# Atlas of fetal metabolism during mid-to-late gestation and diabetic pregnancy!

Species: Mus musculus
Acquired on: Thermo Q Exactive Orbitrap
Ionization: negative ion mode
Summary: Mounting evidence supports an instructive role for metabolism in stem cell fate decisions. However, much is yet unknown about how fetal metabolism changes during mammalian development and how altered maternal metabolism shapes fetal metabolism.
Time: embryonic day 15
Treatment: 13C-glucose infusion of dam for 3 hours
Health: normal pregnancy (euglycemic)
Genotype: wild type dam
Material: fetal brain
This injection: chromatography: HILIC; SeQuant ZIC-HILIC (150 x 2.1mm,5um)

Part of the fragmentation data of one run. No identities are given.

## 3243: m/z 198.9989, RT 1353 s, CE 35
mass/charge	58.992	68.994	78.958	128.995	132.983	146.986	154.958	172.975
rel. int.	24	22	4	100	5	15	16	5

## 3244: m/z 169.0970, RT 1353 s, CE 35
mass/charge	50.055	57.086	66.024	79.985	94.992	122.929	125.095	142.123	150.937	157.095	169.098
rel. int.	7	8	11	9	13	9	16	10	18	9	100

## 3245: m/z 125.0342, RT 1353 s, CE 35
mass/charge	57.040	63.552	74.325	79.563	104.975
rel. int.	68	100	88	90	73

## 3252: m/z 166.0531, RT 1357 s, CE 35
mass/charge	68.994	79.956	80.964	122.966	140.977	166.053
rel. int.	12	37	3	5	2	100

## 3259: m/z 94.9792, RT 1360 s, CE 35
mass/charge	76.969	94.979
rel. int.	100	81

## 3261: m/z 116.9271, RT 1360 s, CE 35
mass/charge	59.012	60.992	72.968	73.028	74.992	80.990	90.970	99.924	116.927
rel. int.	5	60	25	33	10	3	4	17	100

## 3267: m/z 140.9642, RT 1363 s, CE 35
mass/charge	74.992	75.993
rel. int.	100	7

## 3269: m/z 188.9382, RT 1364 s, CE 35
mass/charge	56.994	59.984	74.992	81.033	82.974	99.041	114.963	148.961	171.119	178.986	188.938
rel. int.	64	12	3	3	3	4	13	35	4	3	100

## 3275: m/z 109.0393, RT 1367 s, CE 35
mass/charge	57.159	65.247	72.111	83.132	87.616	89.060	91.240
rel. int.	58	49	62	69	61	72	100

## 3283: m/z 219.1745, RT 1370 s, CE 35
mass/charge	219.081	219.140	219.175	219.219	219.256
rel. int.	1	1	100	1	1

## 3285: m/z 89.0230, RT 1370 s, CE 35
mass/charge	54.079	59.012	71.012	73.010	89.023
rel. int.	2	4	5	3	100

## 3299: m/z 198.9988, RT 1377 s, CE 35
mass/charge	58.992	68.994	128.995	146.986	154.959
rel. int.	20	25	100	17	5

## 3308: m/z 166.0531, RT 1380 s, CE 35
mass/charge	68.994	79.956	80.964	122.966	140.977	166.053
rel. int.	8	35	3	3	2	100

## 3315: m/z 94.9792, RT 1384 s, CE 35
mass/charge	76.969	94.979
rel. int.	100	52

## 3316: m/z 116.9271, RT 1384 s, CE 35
mass/charge	57.083	60.992	71.049	72.968	73.028	74.992	99.924	115.065	116.927
rel. int.	3	56	3	16	29	4	19	3	100

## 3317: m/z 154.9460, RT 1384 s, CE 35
mass/charge	95.044	123.005	154.946
rel. int.	3	3	100

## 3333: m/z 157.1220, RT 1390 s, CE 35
mass/charge	50.937	90.970	113.059	134.972	157.122
rel. int.	2	26	11	7	100

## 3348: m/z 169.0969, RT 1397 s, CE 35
mass/charge	71.012	79.871	111.059	125.096	126.092	153.091	162.931	169.097
rel. int.	6	3	3	5	4	4	3	100

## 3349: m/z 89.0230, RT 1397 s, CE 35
mass/charge	71.012	89.023
rel. int.	4	100

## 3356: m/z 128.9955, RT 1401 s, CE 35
mass/charge	58.992	68.994	85.028	128.995
rel. int.	82	73	7	100

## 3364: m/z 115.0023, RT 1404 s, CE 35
mass/charge	59.012	68.994	71.012	71.049	72.044	99.886	115.002
rel. int.	8	14	100	18	5	6	12

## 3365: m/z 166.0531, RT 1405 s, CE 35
mass/charge	68.994	79.956	80.964	166.053
rel. int.	9	33	3	100

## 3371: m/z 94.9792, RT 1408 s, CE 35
mass/charge	76.969	94.979
rel. int.	100	55

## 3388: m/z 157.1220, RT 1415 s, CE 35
mass/charge	90.970	113.059	113.096	134.881	134.971	157.122
rel. int.	8	12	4	3	4	100

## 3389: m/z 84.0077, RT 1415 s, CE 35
mass/charge	50.411	54.553	57.440
rel. int.	84	84	100

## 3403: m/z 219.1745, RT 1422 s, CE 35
mass/charge	219.079	219.116	219.140	219.175	219.220	219.259
rel. int.	1	1	1	100	1	1

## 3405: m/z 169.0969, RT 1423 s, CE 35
mass/charge	67.923	71.013	84.000	85.039	125.096	169.097
rel. int.	3	10	3	4	8	100

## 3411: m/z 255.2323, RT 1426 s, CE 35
mass/charge	236.909	255.232
rel. int.	1	100

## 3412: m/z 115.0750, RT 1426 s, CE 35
mass/charge	59.012	68.994	71.012	71.049	98.920	115.075
rel. int.	6	15	100	10	5	38

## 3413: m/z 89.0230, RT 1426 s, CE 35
mass/charge	76.902	85.100	89.023
rel. int.	3	3	100

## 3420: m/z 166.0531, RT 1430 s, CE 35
mass/charge	68.994	79.956	80.964	166.053
rel. int.	8	37	3	100

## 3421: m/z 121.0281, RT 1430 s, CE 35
mass/charge	79.956	81.895	93.033	94.992	121.028
rel. int.	7	7	19	58	100

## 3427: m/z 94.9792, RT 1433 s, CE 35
mass/charge	76.969	94.979
rel. int.	100	55

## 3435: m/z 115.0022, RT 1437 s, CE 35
mass/charge	54.044	59.012	63.056	68.994	71.012	71.049	74.023	99.976	111.941	115.002
rel. int.	5	5	5	15	100	11	6	5	5	16

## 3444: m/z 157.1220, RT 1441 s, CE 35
mass/charge	113.059	157.122
rel. int.	11	100

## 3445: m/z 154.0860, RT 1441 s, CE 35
mass/charge	67.101	70.093	83.074	154.086
rel. int.	6	7	7	100

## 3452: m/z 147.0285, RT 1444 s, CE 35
mass/charge	57.022	85.027	110.021	147.028
rel. int.	39	50	49	100

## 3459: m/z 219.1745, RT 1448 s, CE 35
mass/charge	219.083	219.118	219.175	219.210	219.254
rel. int.	1	1	100	1	1

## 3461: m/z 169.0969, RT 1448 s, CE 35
mass/charge	68.013	71.013	92.868	125.096	142.122	169.097
rel. int.	3	5	3	11	4	100

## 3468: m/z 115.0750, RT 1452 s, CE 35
mass/charge	59.012	68.994	71.012	71.049	72.016	115.075
rel. int.	6	11	100	12	7	37
